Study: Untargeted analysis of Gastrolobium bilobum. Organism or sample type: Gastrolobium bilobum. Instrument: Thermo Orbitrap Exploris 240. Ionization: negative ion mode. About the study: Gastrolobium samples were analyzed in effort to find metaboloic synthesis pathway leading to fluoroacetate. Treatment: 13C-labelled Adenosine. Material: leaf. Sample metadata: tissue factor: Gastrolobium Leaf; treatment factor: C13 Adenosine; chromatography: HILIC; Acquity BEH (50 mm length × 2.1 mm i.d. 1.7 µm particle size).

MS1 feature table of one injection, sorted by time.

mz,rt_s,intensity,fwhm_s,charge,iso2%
185.9625,36,1.4e5,2,-,-
248.0176,36,1.1e5,4,-,-
171.8315,36,8.3e4,8,-,-
297.1531,36,7.9e4,20,-,-
265.1480,36,5.0e4,1,-,-
229.9372,36,3.9e5,15,-,-
173.9625,36,3.8e5,2,-,-
89.0244,36,3.5e5,6,-,-
217.1081,36,3.2e5,2,1,-
311.1687,36,1.5e5,25,1,-
233.9365,36,1.3e5,14,-,-
325.1843,36,1.2e5,19,-,-
191.0732,36,9.5e4,1,-,-
188.9332,36,8.8e4,29,-,-
165.0227,36,8.1e4,11,-,-
136.8630,36,7.0e4,3,-,-
189.0768,36,4.9e4,4,-,-
215.0926,36,4.8e4,2,-,-
227.0541,36,3.4e5,1,-,-
185.0819,36,3.1e5,3,1,-
128.9596,36,1.8e5,5,-,-
166.0502,36,8.9e4,2,-,-
231.0275,36,8.7e4,3,-,-
188.9418,36,7.7e4,14,-,-
185.9474,36,5.1e4,5,-,-
144.9918,36,4.6e4,5,-,-
245.9837,36,1.1e5,2,-,-
280.1038,36,8.6e4,2,-,-
129.0194,36,7.8e4,2,-,-
161.0456,36,6.8e4,3,-,-
293.1762,36,6.6e4,12,-,-
82.9719,36,5.3e4,13,-,-
362.8755,36,5.0e4,13,-,-
188.9496,37,2.5e5,2,-,-
116.9285,37,2.2e5,29,-,-
129.0557,37,7.1e4,3,-,-
249.9423,37,6.8e4,4,-,-
404.1199,37,5.4e4,2,-,-
93.0079,37,3.9e5,1,-,-
233.9295,37,1.8e5,21,-,-
171.9469,37,1.7e5,2,-,-
433.2083,37,1.0e5,4,1,-
203.9368,37,4.7e4,8,-,-
99.9258,37,8.1e4,8,-,-
170.8709,37,7.4e4,6,-,-
339.2000,37,4.8e4,3,-,-
201.0769,37,4.8e4,3,-,-
450.1984,37,1.7e5,4,1,-
388.0886,37,7.6e4,2,-,-
164.8361,37,1.3e5,19,-,-
197.9632,38,2.0e5,25,-,-
296.1001,38,1.2e5,3,-,-
286.0714,38,5.9e4,2,-,-
227.0598,38,4.9e4,6,-,-
507.1144,38,1.1e5,4,1,-
174.0594,38,5.6e4,7,-,-
274.8902,38,4.6e4,12,-,-
172.8679,39,4.8e4,4,-,-
102.0196,39,7.4e4,3,-,-
75.0087,39,6.3e4,13,-,-
215.0561,39,6.4e4,2,-,-
386.8413,39,6.0e4,18,-,-
273.8912,39,6.2e4,10,-,-
159.0299,39,4.5e5,1,-,-
97.0294,40,9.8e4,2,-,-
258.9550,40,4.6e4,2,-,-
394.1719,40,4.7e4,4,-,-
159.0299,40,5.7e5,1,-,-
118.9242,40,6.0e4,6,-,-
244.0074,40,6.1e4,2,-,-
239.0925,40,5.5e4,2,-,-
222.0255,40,1.7e5,2,1,-
273.0228,40,1.4e5,2,-,-
192.9286,40,9.4e4,26,-,-
132.0302,41,5.6e4,2,-,-
160.0333,41,4.5e4,2,-,-
240.0361,41,1.7e5,4,-,-
53.0120,41,9.7e4,5,-,-
591.0969,41,5.7e4,4,-,-
213.0169,41,7.0e4,4,-,-
545.0913,41,6.3e4,5,1,-
513.0806,41,5.0e4,5,-,-
232.1191,41,5.5e4,2,-,-
291.0334,41,9.3e4,4,-,-
295.1148,41,6.0e4,2,-,-
196.0382,42,9.7e4,2,-,-
274.0545,42,7.5e4,2,-,-
215.8768,42,5.6e4,11,-,-
206.0670,42,4.1e5,3,1,-
98.9392,42,6.8e4,17,-,-
223.0572,42,3.6e5,3,1,-
177.9031,42,7.7e4,1,-,-
173.9262,42,3.3e5,28,-,-
68.0142,43,4.9e4,4,-,-
93.0079,43,3.9e5,3,-,-
68.0016,43,1.0e5,7,-,-
248.9603,43,4.5e4,2,-,-
170.8332,43,4.8e4,5,-,-
102.9488,43,7.8e4,18,-,-
339.8384,43,7.7e4,16,-,-
